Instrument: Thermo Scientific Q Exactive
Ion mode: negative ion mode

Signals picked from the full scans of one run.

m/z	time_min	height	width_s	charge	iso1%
89.051	7.74	1.5e5	9	-	-
351.102	7.74	1.3e5	14	-	-
119.947	7.75	7.9e5	56	-	-
220.032	7.75	2.3e5	17	-	-
97.004	7.75	1.3e5	18	-	-
96.962	7.75	1.2e5	9	-	-
255.088	7.77	1.5e5	15	-	-
140.964	7.77	1.4e5	12	-	-
130.051	7.79	5.6e5	13	-	-
90.028	7.79	5.6e5	20	-	-
114.031	7.80	2.5e5	16	-	-
307.112	7.81	5.2e5	15	-	-
185.043	7.86	1.8e5	14	-	-
104.043	7.88	6.4e5	15	-	-
103.007	7.88	1.2e5	11	-	-
103.074	7.89	1.4e5	6	-	-
103.006	7.91	1.4e5	13	-	-
155.009	7.92	2.1e5	22	-	-
140.963	7.93	1.5e5	10	-	-
187.109	8.03	1.2e5	13	-	-
140.964	8.05	1.4e5	3	-	-
141.070	8.06	1.6e5	5	-	-
141.071	8.14	1.6e5	4	-	-
140.964	8.14	1.4e5	3	-	-
214.022	8.16	1.7e5	11	-	-
140.962	8.16	1.6e5	3	-	-
151.026	8.17	5.4e5	11	1	7
121.031	8.19	1.7e5	7	-	-
276.061	8.19	1.5e5	11	1	14
256.077	8.21	2.2e5	9	-	-
254.080	8.21	6.5e5	10	-	-
303.081	8.21	2.3e5	10	-	-
146.082	8.22	2.1e5	11	-	-
300.106	8.22	2.0e5	10	-	-
437.214	8.22	1.6e5	7	1	26
141.070	8.22	1.7e5	10	-	-
220.107	8.23	1.6e5	11	-	-
162.042	8.29	5.4e5	22	1	8
123.989	8.40	3.8e5	62	-	-
267.073	8.40	2.0e5	24	-	-
